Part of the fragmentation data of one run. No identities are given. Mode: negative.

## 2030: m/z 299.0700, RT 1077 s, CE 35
{"masses": [128.002, 166.999, 193.007, 207.164, 230.967, 251.102, 255.151, 281.121], "heights": [6, 7, 4, 32, 7, 41, 29, 100]}

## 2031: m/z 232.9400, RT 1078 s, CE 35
{"masses": [174.936, 197.014, 215.015], "heights": [10, 100, 5]}

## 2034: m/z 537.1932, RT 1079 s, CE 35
{"masses": [344.979, 418.367, 436.295, 468.969, 479.077, 490.968, 498.809, 501.046], "heights": [4, 7, 100, 8, 7, 9, 8, 5]}

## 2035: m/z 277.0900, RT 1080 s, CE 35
{"masses": [127.992, 149.015, 171.127, 208.911, 217.248, 241.118, 259.069], "heights": [100, 5, 5, 34, 7, 5, 80]}

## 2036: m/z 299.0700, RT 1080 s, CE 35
{"masses": [167.091, 207.122, 233.066, 251.123, 255.202, 281.074], "heights": [5, 30, 5, 28, 15, 100]}

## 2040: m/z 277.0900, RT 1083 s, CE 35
{"masses": [127.999, 149.032, 170.964, 208.916, 217.052, 232.944, 259.072], "heights": [100, 4, 8, 36, 10, 4, 71]}

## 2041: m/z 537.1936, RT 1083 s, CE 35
{"masses": [345.068, 418.226, 436.154, 452.821, 468.889, 478.969, 491.234], "heights": [7, 4, 100, 4, 6, 8, 4]}

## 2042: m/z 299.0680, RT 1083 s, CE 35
{"masses": [128.004, 167.061, 207.200, 221.084, 231.009, 240.937, 251.125, 255.251, 281.082], "heights": [5, 4, 25, 4, 6, 5, 40, 25, 100]}

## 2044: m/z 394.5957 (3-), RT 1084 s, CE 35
{"masses": [268.828, 279.019, 327.027, 337.062, 358.999, 377.013], "heights": [6, 4, 19, 14, 100, 7]}

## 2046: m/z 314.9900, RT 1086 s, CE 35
{"masses": [94.855, 146.121, 174.998, 197.004, 203.033, 247.041, 254.947, 256.203, 257.122, 279.104], "heights": [8, 9, 4, 23, 11, 5, 5, 6, 15, 100]}

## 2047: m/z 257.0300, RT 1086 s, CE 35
{"masses": [94.881, 116.949, 138.845, 196.992, 199.008, 212.152, 239.040], "heights": [22, 100, 4, 54, 64, 6, 6]}

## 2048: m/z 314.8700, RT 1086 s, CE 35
{"masses": [94.878, 174.855, 196.937, 202.148, 203.114, 246.944, 254.907, 256.945, 278.999, 297.146], "heights": [6, 4, 21, 5, 17, 5, 5, 21, 100, 5]}

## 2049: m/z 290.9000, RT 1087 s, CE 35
{"masses": [222.827, 245.044, 254.939], "heights": [7, 6, 100]}

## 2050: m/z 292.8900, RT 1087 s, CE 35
{"masses": [127.862, 156.952, 164.174, 231.945, 242.233, 254.999, 256.874, 275.127], "heights": [7, 11, 5, 5, 8, 58, 100, 25]}

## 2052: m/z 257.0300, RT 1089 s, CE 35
{"masses": [116.966, 139.017, 188.969, 197.004, 198.991, 239.153], "heights": [100, 7, 4, 49, 51, 5]}

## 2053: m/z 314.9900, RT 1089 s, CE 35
{"masses": [146.109, 175.095, 196.988, 203.161, 247.139, 251.200, 256.248, 257.000, 279.150, 297.112], "heights": [10, 7, 28, 18, 6, 8, 10, 15, 100, 8]}

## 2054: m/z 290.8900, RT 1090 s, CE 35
{"masses": [128.130, 201.154, 233.024, 245.035, 246.951, 254.964, 272.093], "heights": [6, 7, 4, 8, 7, 100, 5]}

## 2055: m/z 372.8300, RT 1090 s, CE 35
{"masses": [203.015, 256.962, 261.067, 299.238, 305.008, 315.108, 326.106, 336.174, 337.059, 355.366], "heights": [35, 25, 22, 20, 34, 73, 20, 42, 100, 36]}

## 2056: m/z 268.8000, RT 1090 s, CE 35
{"masses": [116.911, 150.821, 152.844, 201.068, 208.909, 210.851, 224.201, 232.808, 250.177, 251.010], "heights": [17, 16, 17, 87, 35, 100, 11, 17, 21, 11]}

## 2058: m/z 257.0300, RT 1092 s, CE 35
{"masses": [116.988, 139.027, 145.019, 188.978, 196.915, 199.008, 239.026], "heights": [100, 4, 6, 5, 58, 64, 9]}

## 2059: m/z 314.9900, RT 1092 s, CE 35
{"masses": [196.926, 203.105, 246.794, 251.186, 254.990, 256.218, 257.074, 268.955, 279.099, 297.295], "heights": [25, 17, 6, 11, 9, 8, 20, 9, 100, 7]}

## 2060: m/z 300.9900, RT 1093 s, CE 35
{"masses": [233.086, 242.093, 243.068, 255.004, 256.323, 257.043, 275.002, 282.037, 283.088, 284.069], "heights": [11, 9, 8, 9, 5, 19, 5, 5, 100, 6]}

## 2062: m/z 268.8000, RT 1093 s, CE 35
{"masses": [92.987, 116.954, 150.906, 153.906, 188.179, 201.010, 208.886, 210.837, 232.992, 250.158], "heights": [8, 10, 13, 10, 8, 94, 24, 100, 13, 13]}

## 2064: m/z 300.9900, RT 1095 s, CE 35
{"masses": [188.973, 233.037, 242.009, 243.142, 254.952, 256.311, 257.135, 275.084, 282.218, 283.035], "heights": [4, 13, 10, 15, 8, 9, 16, 7, 15, 100]}

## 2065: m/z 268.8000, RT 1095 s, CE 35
{"masses": [116.936, 150.806, 152.858, 153.893, 201.045, 207.115, 208.769, 210.785, 233.003, 250.045], "heights": [13, 7, 23, 7, 100, 8, 40, 86, 18, 20]}

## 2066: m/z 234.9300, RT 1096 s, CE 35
{"masses": [116.915, 175.099, 177.074, 196.969, 198.972, 217.168], "heights": [6, 9, 9, 60, 100, 5]}

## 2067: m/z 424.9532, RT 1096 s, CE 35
{"masses": [270.841, 281.146, 307.138, 313.011, 314.889, 357.005, 367.077, 379.064, 386.278, 387.068], "heights": [22, 12, 14, 42, 9, 100, 51, 28, 13, 9]}

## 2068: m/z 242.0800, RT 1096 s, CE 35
{"masses": [95.913, 113.875, 127.083, 153.006, 168.013, 197.984, 224.049], "heights": [20, 8, 6, 4, 5, 5, 100]}

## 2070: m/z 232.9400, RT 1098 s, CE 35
{"masses": [116.915, 173.106, 174.973, 196.987, 215.045], "heights": [4, 4, 10, 100, 6]}

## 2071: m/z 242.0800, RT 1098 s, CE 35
{"masses": [95.938, 113.972, 126.968, 224.128], "heights": [17, 10, 7, 100]}

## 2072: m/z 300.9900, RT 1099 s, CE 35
{"masses": [188.959, 233.023, 242.012, 243.041, 251.213, 254.988, 257.004, 275.032, 283.127, 284.090], "heights": [6, 18, 6, 23, 7, 10, 28, 4, 100, 4]}

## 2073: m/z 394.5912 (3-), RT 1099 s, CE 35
{"masses": [226.950, 268.081, 269.034, 283.043, 303.862, 326.230, 327.048, 336.691, 348.004, 358.943], "heights": [31, 28, 28, 28, 25, 62, 90, 48, 25, 100]}

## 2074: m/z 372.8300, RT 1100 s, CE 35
{"masses": [177.128, 203.052, 257.132, 299.221, 301.040, 305.171, 315.054, 327.037, 336.187, 336.922], "heights": [22, 60, 40, 47, 22, 70, 56, 28, 35, 100]}

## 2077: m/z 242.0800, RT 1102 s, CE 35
{"masses": [95.976, 113.962, 125.831, 126.993, 198.049, 224.032], "heights": [23, 8, 7, 11, 10, 100]}

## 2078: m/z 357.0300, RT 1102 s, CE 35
{"masses": [231.145, 245.133, 299.129, 321.225], "heights": [8, 13, 100, 6]}

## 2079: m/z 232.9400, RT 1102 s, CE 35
{"masses": [158.991, 164.924, 173.013, 174.998, 189.026, 196.933, 214.958], "heights": [4, 13, 7, 14, 7, 100, 8]}

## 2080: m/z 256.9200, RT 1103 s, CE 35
{"masses": [98.902, 116.974, 138.925, 145.049, 189.004, 193.124, 197.009, 198.989, 213.107, 239.235], "heights": [4, 100, 13, 5, 8, 4, 70, 53, 5, 6]}

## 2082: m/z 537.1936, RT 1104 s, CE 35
{"masses": [418.256, 436.145, 447.092, 468.721, 490.801, 501.128], "heights": [8, 100, 7, 5, 7, 13]}

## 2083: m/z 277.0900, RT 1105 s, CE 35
{"masses": [96.904, 127.896, 164.981, 208.916, 231.166, 241.135, 259.115], "heights": [13, 18, 100, 61, 23, 12, 34]}

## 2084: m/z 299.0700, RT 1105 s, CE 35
{"masses": [128.004, 192.950, 207.130, 221.082, 230.853, 251.104, 253.217, 255.078, 256.061, 281.170], "heights": [6, 4, 42, 6, 8, 53, 6, 36, 5, 100]}

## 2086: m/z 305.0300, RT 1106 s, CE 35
{"masses": [116.975, 193.050, 214.025, 237.095, 244.154, 245.205, 246.110, 247.079, 258.766, 287.343], "heights": [100, 6, 7, 21, 5, 19, 6, 8, 7, 6]}

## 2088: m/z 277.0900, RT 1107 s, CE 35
{"masses": [88.892, 127.984, 148.895, 164.989, 208.781, 213.136, 217.189, 218.961, 241.171, 259.129], "heights": [7, 100, 6, 93, 29, 16, 17, 6, 6, 95]}

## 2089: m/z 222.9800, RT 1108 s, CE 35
{"masses": [159.004, 164.955], "heights": [55, 100]}

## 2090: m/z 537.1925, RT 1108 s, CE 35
{"masses": [334.184, 344.930, 411.068, 418.239, 436.186, 447.012, 469.656, 499.505, 501.146, 519.098], "heights": [8, 5, 5, 12, 100, 7, 8, 5, 8, 7]}

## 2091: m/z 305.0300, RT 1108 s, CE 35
{"masses": [116.854, 236.985, 241.084, 244.996, 259.036, 287.070], "heights": [100, 11, 9, 5, 14, 18]}

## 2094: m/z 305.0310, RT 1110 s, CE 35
{"masses": [116.952, 237.065, 245.065, 247.136, 287.165], "heights": [100, 10, 4, 6, 14]}

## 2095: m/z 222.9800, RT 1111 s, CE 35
{"masses": [158.975, 165.040], "heights": [49, 100]}

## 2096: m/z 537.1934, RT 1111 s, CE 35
{"masses": [345.020, 348.928, 350.291, 376.195, 436.150, 468.951, 478.835, 491.166, 499.111, 501.086], "heights": [7, 8, 5, 5, 100, 10, 4, 7, 5, 16]}

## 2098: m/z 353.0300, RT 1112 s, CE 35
{"masses": [149.872, 165.012, 234.985, 285.060, 295.098, 314.990, 317.119, 335.288], "heights": [5, 100, 6, 7, 11, 15, 13, 6]}

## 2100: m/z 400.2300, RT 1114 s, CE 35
{"masses": [131.021, 267.276, 268.310, 285.289, 342.078, 358.340, 364.254, 382.323, 383.222], "heights": [5, 22, 12, 100, 8, 11, 5, 19, 25]}

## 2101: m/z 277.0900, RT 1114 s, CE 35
{"masses": [88.928, 127.992, 165.039, 208.932, 212.958, 216.982, 241.010, 259.207], "heights": [8, 98, 100, 24, 16, 8, 11, 68]}

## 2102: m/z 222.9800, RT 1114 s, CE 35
{"masses": [158.975, 165.027], "heights": [43, 100]}

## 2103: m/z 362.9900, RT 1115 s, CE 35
{"masses": [175.018, 251.126, 255.980, 273.120, 299.211, 302.965, 317.072, 318.971, 327.117, 345.232], "heights": [100, 100, 9, 53, 9, 17, 36, 21, 61, 15]}

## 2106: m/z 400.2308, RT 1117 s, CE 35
{"masses": [267.206, 285.309, 358.360, 364.194, 382.291, 383.372], "heights": [15, 100, 9, 11, 20, 19]}

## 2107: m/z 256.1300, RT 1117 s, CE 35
{"masses": [126.960, 127.999, 145.107, 184.129, 194.088, 210.134, 212.146, 219.852, 238.183], "heights": [9, 8, 53, 6, 9, 23, 100, 6, 10]}

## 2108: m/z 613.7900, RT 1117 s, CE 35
{"masses": [352.281, 425.188, 498.235, 546.060, 566.836, 567.913, 574.306, 577.298, 578.122, 594.987], "heights": [51, 50, 80, 100, 93, 96, 75, 98, 88, 69]}

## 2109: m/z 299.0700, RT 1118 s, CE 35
{"masses": [127.914, 167.041, 207.122, 221.114, 230.894, 232.953, 251.134, 255.131, 262.957, 281.029], "heights": [8, 10, 36, 6, 11, 5, 63, 31, 6, 100]}

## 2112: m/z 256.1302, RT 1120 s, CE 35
{"masses": [126.896, 128.050, 145.012, 194.164, 210.068, 212.074, 238.238], "heights": [19, 8, 66, 8, 14, 100, 14]}

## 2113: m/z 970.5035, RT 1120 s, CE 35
{"masses": [424.135, 572.422, 754.488, 771.480, 772.660, 882.533, 909.612, 935.589, 952.610, 953.573], "heights": [10, 10, 25, 100, 8, 11, 11, 20, 26, 90]}

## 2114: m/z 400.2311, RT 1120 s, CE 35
{"masses": [267.231, 268.228, 285.164, 288.061, 310.289, 354.167, 358.191, 364.193, 382.323, 383.301], "heights": [22, 11, 100, 16, 10, 9, 12, 14, 11, 26]}

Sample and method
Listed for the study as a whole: food metagenome, blank sample
MS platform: LTQ-FT (Thermo Fisher Scientific)
Sample: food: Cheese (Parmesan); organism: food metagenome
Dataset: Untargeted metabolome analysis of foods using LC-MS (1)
